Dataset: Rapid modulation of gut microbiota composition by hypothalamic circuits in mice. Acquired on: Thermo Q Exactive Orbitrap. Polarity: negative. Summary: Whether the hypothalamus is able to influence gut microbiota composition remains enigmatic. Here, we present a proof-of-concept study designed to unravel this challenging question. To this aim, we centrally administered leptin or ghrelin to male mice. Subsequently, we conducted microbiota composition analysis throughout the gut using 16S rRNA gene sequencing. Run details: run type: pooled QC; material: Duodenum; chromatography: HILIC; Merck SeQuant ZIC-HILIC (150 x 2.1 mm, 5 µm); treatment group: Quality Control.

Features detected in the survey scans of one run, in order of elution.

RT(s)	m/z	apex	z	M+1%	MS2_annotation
697	328.0585	9.2e5	-	-
700	225.0621	3.0e6	1	9
700	346.0561	1.2e6	1	12
700	387.1145	1.1e6	-	-
707	112.9870	1.4e8	1	2
707	180.9740	2.2e7	1	3
707	248.9606	1.9e7	1	4
707	316.9480	1.0e7	1	5
707	452.9227	2.7e6	1	9
707	520.9093	1.5e6	1	9
707	588.8977	9.4e5	1	10
710	145.0630	5.0e6	1	4
710	384.9354	4.7e6	1	6
710	213.0499	1.9e6	-	-
710	112.9912	8.8e5	-	-
710	112.9837	8.6e5	-	-
710	281.0366	7.7e5	-	-
716	112.0530	1.8e6	1	6
719	129.9770	1.2e6	-	-
719	199.0344	6.9e5	-	-
723	131.0474	8.2e6	1	4
723	104.0364	6.8e6	1	3
723	108.0436	4.4e6	-	-
723	61.9883	3.0e6	-	-
723	93.0086	2.0e6	-	-
723	172.0238	1.2e6	-	-
726	91.0044	2.0e8	-	-
726	132.0315	7.8e6	1	4
726	137.0419	6.2e6	-	-
726	231.0183	5.7e6	-	-
726	171.0075	1.5e6	-	-
726	195.0518	1.5e6	1	8
726	149.0466	9.1e5	-	-
736	91.0044	1.9e8	-	-
736	93.0087	1.9e6	-	-
742	242.0521	1.1e6	-	-
742	261.0285	8.4e5	-	-
748	146.9672	5.7e6	-	-
751	89.0251	3.7e6	-	-
751	235.9539	6.3e5	-	-
755	174.0894	3.4e6	-	-
755	131.0838	7.3e5	-	-
764	214.0493	1.7e7	1	6
764	92.0077	5.0e6	-	-
764	282.0359	8.5e5	-	-
768	91.0044	2.0e8	1	0
771	61.9883	6.1e6	-	-
771	261.0283	1.5e6	-	-
781	133.0155	1.0e7	1	4
781	96.9705	1.7e6	-	-
781	231.9319	1.6e6	-	-
787	61.9883	6.3e6	-	-
797	61.9882	7.1e6	-	-
800	91.0044	2.1e8	1	2
806	91.0015	1.4e6	-	-
810	302.1013	2.3e7	1	8
810	242.0802	2.1e6	1	6	C7H17NO6P-
810	559.2044	8.9e5	-	-
826	61.9883	6.6e6	-	-
842	235.9539	7.3e5	-	-
855	61.9883	6.7e6	-	-
868	91.0016	1.4e6	-	-
868	187.8618	1.1e6	1	3
868	160.8431	7.8e5	-	-
868	162.8402	7.8e5	-	-
871	146.9672	7.6e6	-	-
871	61.9883	6.8e6	-	-
871	91.0017	1.6e6	-	-
871	129.9770	6.9e5	-	-
874	91.0044	2.1e8	1	2
877	128.0366	7.4e6	-	-
884	91.0044	2.0e8	-	-
884	228.0648	9.2e6	1	6
884	133.0155	6.8e6	1	4
884	89.0251	3.9e6	-	-
884	245.9843	2.3e6	1	4	C4H9NO7PS-
884	168.0441	1.4e6	1	4
894	61.9883	5.4e6	-	-
897	128.0366	4.8e6	-	-
897	146.9671	2.1e6	-	-
903	91.0043	2.0e8	-	-
906	194.9282	2.3e7	-	-
906	96.9610	1.2e7	-	-
906	231.9320	1.8e6	1	4
906	216.9099	1.2e6	-	-
906	174.9383	7.9e5	-	-
913	91.0044	2.1e8	1	2
916	61.9883	7.0e6	-	-
919	128.0366	4.3e6	-	-
939	61.9883	6.7e6	-	-
939	160.8431	2.2e6	-	-
939	158.9796	9.1e5	1	4
942	187.8618	3.5e6	1	3
942	162.8402	1.9e6	1	3
942	214.8806	1.4e6	-	-
958	91.0044	2.3e8	1	2
968	128.0366	6.7e6	-	-
968	92.0076	5.2e6	-	-
968	93.0086	2.2e6	-	-
971	163.0746	9.6e6	-	-
971	154.0633	5.6e6	1	6
971	226.0696	1.7e6	-	-
971	217.0583	8.2e5	-	-
990	183.1135	3.2e6	-	-
990	173.1053	2.5e6	1	6
993	89.0251	4.3e6	-	-
1003	128.0367	4.8e6	-	-
1006	187.8618	3.0e6	-	-
1006	189.8589	1.8e6	-	-
1006	160.8431	1.6e6	-	-
1006	162.8402	1.5e6	-	-
1006	214.8806	1.1e6	-	-
1019	128.0367	4.2e6	-	-
1026	146.9672	8.9e6	-	-
1038	128.0366	6.8e6	-	-
1038	92.0076	5.6e6	-	-
1038	93.0086	2.4e6	-	-
1048	61.9883	6.2e6	-	-
1048	93.0086	1.8e6	-	-
1055	91.0043	2.3e8	-	-
1055	146.9672	9.2e6	-	-
1061	91.0043	2.4e8	-	-
1061	128.0366	6.6e6	-	-
1080	91.0044	2.3e8	1	2
1080	128.0366	4.2e6	-	-
1080	162.8402	2.5e6	-	-
1083	61.9883	5.7e6	-	-
1099	61.9883	6.1e6	-	-
1112	89.0251	4.3e6	-	-
1115	162.8402	2.9e6	-	-
1115	160.8431	2.9e6	-	-
1128	91.0044	2.4e8	1	2
1128	128.0366	5.1e6	-	-
1141	187.8619	8.7e6	-	-
1141	189.8589	5.3e6	-	-
1141	160.8431	4.3e6	-	-
1141	159.8797	7.1e5	-	-
1151	61.9883	5.3e6	-	-
1154	92.0076	5.1e6	-	-
1154	243.8993	7.5e5	-	-
1157	91.0044	2.2e8	1	2
1157	216.8774	1.3e6	1	3
1157	241.8992	1.0e6	-	-
1157	80.9753	9.6e5	-	-
1160	128.0366	5.0e6	1	5
1173	91.0044	2.3e8	-	-
1173	214.8806	4.3e6	-	-
1176	61.9883	5.4e6	-	-
1192	61.9883	5.5e6	-	-
1196	91.0044	2.2e8	-	-
1196	191.8560	8.0e5	-	-
1208	146.9672	9.1e6	-	-
1208	61.9883	5.7e6	-	-
1212	92.0077	5.2e6	-	-
1218	91.0016	1.9e6	-	-
1228	174.9570	3.1e6	1	4
1244	91.0045	2.2e8	1	2
1270	93.0086	2.4e6	-	-
1270	91.0017	1.9e6	-	-
1279	146.9672	8.7e6	-	-
1295	61.9883	5.3e6	-	-
1302	92.0077	5.4e6	-	-
1305	160.8431	4.0e6	-	-
1311	91.0044	2.4e8	-	-
1311	128.0366	3.4e6	-	-
1321	61.9883	5.3e6	-	-
1334	91.0044	2.1e8	-	-
1343	61.9883	5.4e6	-	-
1350	91.0044	2.3e8	1	2
1350	160.8431	4.7e6	-	-
1350	118.0524	9.6e5	-	-
1350	111.0213	8.8e5	-	-
1359	128.0366	4.7e6	-	-
1369	128.0366	4.7e6	-	-
1376	91.0045	2.1e8	-	-
1392	146.9672	9.4e6	-	-
1392	89.0251	4.6e6	-	-
1395	91.0043	2.3e8	-	-
1414	91.0044	2.2e8	1	3
1424	91.0044	2.5e8	1	0
1437	243.8993	2.2e6	-	-
1437	245.8948	8.8e5	-	-
1440	61.9883	5.5e6	-	-
1450	160.8431	3.7e6	-	-
1469	91.0013	1.6e6	-	-
1485	89.0251	4.4e6	-	-
1488	92.0077	5.2e6	-	-
1498	91.0044	2.2e8	-	-
1498	128.0366	4.5e6	-	-
1511	89.0251	3.9e6	-	-
1514	91.0044	2.2e8	-	-
1524	146.9672	9.9e6	-	-
1527	89.0251	3.9e6	-	-
1530	61.9883	6.2e6	-	-
1530	241.8992	1.8e6	-	-
1536	128.0366	4.5e6	-	-
1559	128.0366	6.0e6	1	5
1562	91.0044	2.0e8	-	-
1562	61.9883	7.1e6	-	-
1565	214.8807	8.1e6	-	-
1565	216.8773	2.3e6	-	-
1565	191.8559	1.3e6	-	-
1565	185.8665	8.5e5	-	-
1581	93.0087	2.0e6	-	-
1581	164.8371	1.5e6	-	-
1581	129.9770	1.0e6	-	-
1585	91.0043	2.0e8	-	-
1585	187.8619	1.4e7	1	3
1585	159.8797	1.1e6	-	-
1585	161.8768	7.2e5	-	-
1588	61.9883	7.5e6	-	-
1594	128.0366	3.9e6	-	-
1604	162.8402	5.1e6	-	-
1617	257.8192	7.1e5	-	-
1626	91.0044	1.8e8	1	0
1626	128.0366	3.1e6	-	-
1633	160.8431	5.5e6	-	-
1645	146.9672	1.4e7	-	-
1658	93.0086	1.5e6	1	3
1665	91.0018	1.1e6	-	-
1668	91.0044	1.6e8	1	0
1668	61.9883	9.6e6	-	-
1668	128.0366	2.7e6	-	-
1668	80.9753	6.9e5	-	-
1681	91.0020	1.2e6	-	-
1697	80.9752	7.6e5	-	-
1697	68.9958	7.1e5	-	-
1700	231.9438	9.6e5	-	-
1703	146.9672	1.4e7	1	0
1703	248.9219	7.4e5	-	-
1703	255.8221	7.4e5	-	-
1703	132.8691	6.7e5	-	-
1706	164.8371	1.3e6	-	-
1719	133.0155	1.1e6	-	-
1722	91.0044	1.3e8	-	-
1722	68.9958	7.9e5	-	-
1729	61.9883	1.0e7	-	-
1732	146.9672	1.3e7	-	-
1735	86.0001	1.0e6	-	-
1742	61.9883	1.0e7	-	-
1742	68.9956	7.4e5	-	-
1745	121.9454	1.2e6	-	-
1751	91.0044	1.1e8	-	-
1751	133.0155	1.2e6	-	-
1754	119.9483	3.3e6	-	-
1758	80.9753	9.1e5	-	-
1761	132.9931	7.2e5	1	4
1764	91.0045	9.6e7	-	-
1770	61.9883	1.1e7	-	-
1774	68.9958	8.9e5	-	-
1777	149.9956	4.8e6	-	-
1777	128.0366	1.9e6	-	-
1780	132.8691	6.5e5	-	-
1790	80.9752	1.1e6	-	-
1793	149.9957	4.8e6	-	-
1796	91.0044	8.8e7	-	-
1799	146.9672	8.9e6	-	-
1799	86.0001	1.2e6	-	-
1799	132.9930	7.5e5	-	-
1803	80.9753	1.0e6	1	2
1809	61.9883	9.1e6	-	-
1809	128.0366	1.6e6	-	-
1809	86.0001	1.3e6	-	-
1812	91.0044	9.0e7	1	0
1816	80.9752	1.2e6	1	2
1816	121.9453	1.1e6	-	-
1816	68.9958	9.4e5	-	-
1822	132.9930	6.9e5	-	-
1825	91.0044	8.1e7	-	-
1825	149.9956	5.5e6	-	-
1825	86.0001	1.4e6	-	-
1825	133.0155	1.3e6	-	-
1825	132.8691	6.6e5	-	-
1835	86.0002	1.4e6	-	-
1838	126.9372	1.1e6	-	-
1841	68.9958	1.0e6	-	-
1841	132.8691	6.9e5	-	-
1845	91.0044	8.2e7	-	-
1851	149.9956	5.5e6	-	-
1851	86.0001	1.4e6	1	2
1858	93.0087	7.8e5	-	-
1867	91.0043	8.2e7	-	-
1867	146.9672	8.4e6	-	-
1867	128.0366	1.7e6	-	-
1867	80.9753	1.2e6	-	-
1871	68.9958	9.0e5	-	-
1880	80.9752	1.2e6	-	-
1887	132.8691	9.0e5	-	-
1893	91.0044	8.1e7	1	2
1893	61.9883	9.3e6	-	-
1893	68.9958	9.5e5	-	-
1903	80.9753	1.1e6	-	-
1906	61.9883	9.1e6	-	-
1913	61.9883	1.0e7	-	-
1913	86.0001	1.5e6	-	-
1913	133.0155	1.3e6	-	-
1916	80.9753	1.3e6	-	-
1929	80.9753	1.1e6	-	-
1932	149.9956	5.8e6	-	-
1932	132.8691	1.0e6	-	-
1935	128.0366	1.9e6	-	-
1935	86.0001	1.6e6	-	-
1935	68.9958	1.1e6	-	-
1942	80.9754	1.0e6	-	-
1945	61.9883	1.0e7	-	-
1945	146.9672	9.7e6	-	-
1945	89.0251	1.3e6	-	-
1964	68.9958	9.8e5	-	-
